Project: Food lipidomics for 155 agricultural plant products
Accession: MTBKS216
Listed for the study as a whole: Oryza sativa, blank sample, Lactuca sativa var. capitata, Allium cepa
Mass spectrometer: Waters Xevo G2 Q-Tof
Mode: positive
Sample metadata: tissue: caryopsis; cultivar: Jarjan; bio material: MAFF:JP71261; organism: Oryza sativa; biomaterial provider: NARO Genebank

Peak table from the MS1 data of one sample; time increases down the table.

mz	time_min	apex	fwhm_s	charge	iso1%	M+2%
194.1203	14.13	6.2e2	4	-	-	-
318.1902	14.13	6.7e2	2	1	18	-
185.1182	14.13	1.2e3	13	-	-	-
313.1974	14.13	8.5e2	1	-	-	-
274.1686	14.13	8.2e2	3	-	-	-
245.1393	14.13	6.7e2	2	-	-	-
171.1500	14.14	1.5e3	7	-	-	-
241.1435	14.14	1.0e3	8	-	-	-
165.0899	14.14	7.6e2	1	-	-	-
121.1014	14.14	7.5e2	3	-	-	-
318.1398	14.14	6.8e2	2	-	-	-
229.1136	14.15	7.5e2	2	-	-	-
267.1223	14.15	6.8e2	5	-	-	-
244.1559	14.15	9.8e2	10	-	-	-
195.1030	14.15	9.4e2	3	-	-	-
105.9537	14.16	6.8e2	2	-	-	-
225.1527	14.16	5.9e2	2	-	-	-
269.1766	14.17	9.1e2	3	1	24	-
274.1652	14.17	8.1e2	4	-	-	-
223.1335	14.17	1.0e3	6	-	-	-
272.1481	14.17	9.1e2	2	-	-	-
239.1646	14.17	8.8e2	2	-	-	-
199.1291	14.17	7.1e2	1	-	-	-
134.1179	14.17	6.3e2	5	-	-	-
199.0991	14.17	5.9e2	3	-	-	-
288.1826	14.17	8.9e2	3	-	-	-
205.0716	14.17	7.4e2	2	-	-	-
239.2031	14.18	6.4e2	2	-	-	-
257.1398	14.18	5.9e2	4	-	-	-
253.1439	14.18	1.1e3	2	-	-	-
244.1519	14.18	9.1e2	4	1	28	-
169.1247	14.18	7.9e2	4	-	-	-
193.1211	14.19	1.0e3	2	-	-	-
304.1742	14.19	9.9e2	1	-	-	-
211.0993	14.19	8.3e2	6	-	-	-
213.1435	14.19	8.4e2	2	-	-	-
225.1167	14.19	7.7e2	2	-	-	-
271.1549	14.19	7.1e2	3	-	-	-
215.1263	14.19	6.5e2	8	-	-	-
155.0722	14.19	6.4e2	6	-	-	-
195.1343	14.19	6.1e2	2	-	-	-
121.1039	14.20	6.1e2	1	-	-	-
228.1969	14.20	1.1e3	6	-	-	-
115.0816	14.20	7.2e2	2	-	-	-
179.1039	14.20	7.1e2	2	-	-	-
283.1524	14.20	6.7e2	2	-	-	-
239.1604	14.20	8.3e2	1	-	-	-
199.0965	14.20	6.8e2	3	-	-	-
251.1865	14.20	6.6e2	5	-	-	-
281.1330	14.20	6.3e2	2	-	-	-
229.1459	14.21	1.2e3	5	-	-	-
119.0885	14.21	1.1e3	2	-	-	-
237.1507	14.21	6.7e2	4	-	-	-
185.0822	14.21	6.4e2	4	-	-	-
274.1621	14.21	9.5e2	6	-	-	-
239.1273	14.21	8.9e2	4	-	-	-
181.0879	14.21	6.1e2	2	-	-	-
181.1254	14.22	9.1e2	1	-	-	-
125.0980	14.22	6.2e2	3	-	-	-
283.1158	14.22	6.2e2	3	-	-	-
195.1395	14.22	6.0e2	4	-	-	-
288.1862	14.22	6.2e2	2	-	-	-
258.1345	14.23	8.5e2	2	-	-	-
225.1481	14.23	8.5e2	3	1	24	-
213.1496	14.23	7.8e2	9	-	-	-
129.1030	14.23	6.7e2	4	-	-	-
269.1397	14.23	8.9e2	5	-	-	-
170.1299	14.23	1.6e3	19	-	-	-
111.0802	14.23	8.3e2	2	-	-	-
262.1664	14.23	7.7e2	2	-	-	-
267.1183	14.23	6.9e2	4	-	-	-
213.1139	14.24	1.5e3	19	-	-	-
101.0613	14.24	8.3e2	2	-	-	-
215.1312	14.24	6.5e2	5	-	-	-
137.0979	14.24	9.2e2	4	-	-	-
251.1277	14.24	8.1e2	6	-	-	-
187.0978	14.25	6.5e2	8	-	-	-
185.0842	14.26	7.7e2	2	-	-	-
237.1479	14.26	6.3e2	4	-	-	-
199.1324	14.26	6.0e2	5	-	-	-
167.1028	14.26	6.6e2	3	-	-	-
228.1940	14.27	1.5e3	2	-	-	-
197.1203	14.27	9.0e2	12	-	-	-
171.1043	14.27	9.0e2	2	-	-	-
195.1244	14.27	7.4e2	1	-	-	-
267.1585	14.27	9.1e2	4	-	-	-
245.1424	14.27	8.1e2	3	-	-	-
195.1336	14.28	1.1e3	1	-	-	-
244.1589	14.28	1.0e3	5	-	-	-
246.1718	14.28	9.5e2	5	-	-	-
111.0830	14.28	7.5e2	3	-	-	-
137.0944	14.28	7.4e2	5	-	-	-
255.1950	14.28	6.1e2	2	-	-	-
211.0968	14.28	8.0e2	5	-	-	-
271.1550	14.28	7.4e2	3	-	-	-
288.1792	14.28	6.8e2	2	-	-	-
137.0996	14.29	9.9e2	6	-	-	-
171.1027	14.29	1.4e3	7	-	-	-
251.1322	14.29	6.9e2	1	-	-	-
243.1249	14.30	1.2e3	4	-	-	-
318.1933	14.30	1.1e3	3	-	-	-
279.1611	14.30	1.1e3	8	-	-	-
251.1826	14.30	8.8e2	4	-	-	-
119.0886	14.30	8.4e2	4	-	-	-
199.0966	14.30	5.9e2	4	-	-	-
274.1681	14.31	9.8e2	7	-	-	-
151.1014	14.31	6.9e2	4	-	-	-
139.0550	14.31	8.3e2	5	-	-	-
213.1117	14.32	1.1e3	3	-	-	-
225.1097	14.32	9.8e2	4	-	-	-
239.1278	14.32	9.2e2	4	-	-	-
119.0917	14.32	9.0e2	3	-	-	-
255.1933	14.32	7.7e2	1	-	-	-
113.0633	14.32	5.9e2	3	-	-	-
255.1605	14.32	1.2e3	5	-	-	-
253.1468	14.32	1.0e3	2	-	-	-
288.1759	14.32	6.8e2	2	-	-	-
153.0910	14.32	1.1e3	4	-	-	-
241.1093	14.32	8.4e2	2	-	-	-
101.0627	14.32	8.1e2	2	-	-	-
228.1976	14.33	1.4e3	9	-	-	-
171.1507	14.33	1.2e3	6	-	-	-
153.0947	14.33	8.2e2	3	-	-	-
103.9605	14.33	6.9e2	2	-	-	-
165.0915	14.33	6.0e2	3	-	-	-
244.1549	14.34	8.4e2	1	-	-	-
288.1815	14.34	8.1e2	1	-	-	-
215.1258	14.34	6.3e2	6	-	-	-
188.9591	14.35	1.6e3	14	-	-	-
262.1627	14.35	7.6e2	4	-	-	-
195.1433	14.35	6.1e2	3	-	-	-
201.1135	14.36	1.1e3	17	-	-	-
239.1323	14.36	8.8e2	4	-	-	-
239.1663	14.36	6.9e2	6	-	-	-
129.1037	14.36	7.8e2	6	-	-	-
245.1382	14.36	6.6e2	2	-	-	-
195.1352	14.37	1.1e3	1	-	-	-
251.1688	14.37	8.0e2	3	-	-	-
227.1987	14.37	9.7e2	2	-	-	-
241.1448	14.37	8.8e2	2	-	-	-
225.1170	14.37	8.3e2	2	-	-	-
267.1231	14.38	6.6e2	6	-	-	-
244.1580	14.38	9.9e2	2	-	-	-
243.1244	14.38	7.7e2	4	-	-	-
274.1673	14.38	7.7e2	1	-	-	-
269.2466	14.39	7.2e2	2	-	-	-
171.1486	14.39	1.0e3	4	-	-	-
251.1830	14.40	8.9e2	2	-	-	-
137.0992	14.40	6.0e2	2	-	-	-
188.9610	14.40	1.3e3	5	-	-	-
269.1723	14.40	9.0e2	5	-	-	-
274.1627	14.41	8.3e2	2	-	-	-
223.1364	14.41	6.5e2	6	-	-	-
318.1871	14.41	6.7e2	3	-	-	-
213.1147	14.42	1.2e3	8	-	-	-
246.1709	14.42	7.9e2	3	-	-	-
143.0691	14.42	6.2e2	1	-	-	-
183.1347	14.42	5.9e2	1	-	-	-
245.1477	14.42	5.9e2	1	-	-	-
185.0841	14.42	9.4e2	4	-	-	-
139.0406	14.42	6.4e2	1	-	-	-
262.1636	14.42	6.4e2	4	-	-	-
255.1278	14.42	5.9e2	2	-	-	-
239.1597	14.42	9.7e2	2	-	-	-
181.1245	14.42	7.6e2	4	-	-	-
213.1498	14.43	1.1e3	7	-	-	-
225.1127	14.43	9.3e2	5	-	-	-
217.1088	14.43	7.9e2	3	-	-	-
197.1162	14.43	7.0e2	1	-	-	-
105.9552	14.43	6.4e2	1	-	-	-
115.0762	14.43	1.1e3	2	-	-	-
274.1655	14.43	1.0e3	3	-	-	-
244.1557	14.44	9.8e2	3	-	-	-
101.0577	14.44	7.2e2	2	-	-	-
195.1397	14.44	6.8e2	4	-	-	-
195.1031	14.44	6.6e2	7	-	-	-
187.1281	14.44	6.1e2	2	-	-	-
149.0254	14.45	9.1e2	8	-	-	-
145.9862	14.45	7.7e2	1	-	-	-
302.1912	14.45	6.9e2	3	-	-	-
276.1819	14.45	6.4e2	1	-	-	-
171.0982	14.46	1.4e3	2	-	-	-
246.1686	14.46	1.1e3	3	-	-	-
229.1108	14.46	8.2e2	2	-	-	-
218.1458	14.46	6.1e2	3	-	-	-
304.1764	14.46	6.8e2	4	-	-	-
119.0890	14.46	6.3e2	4	-	-	-
170.1295	14.47	1.3e3	5	-	-	-
279.1602	14.48	1.5e3	6	-	-	-
129.1040	14.48	1.1e3	1	-	-	-
391.2799	14.48	6.3e2	1	-	-	-
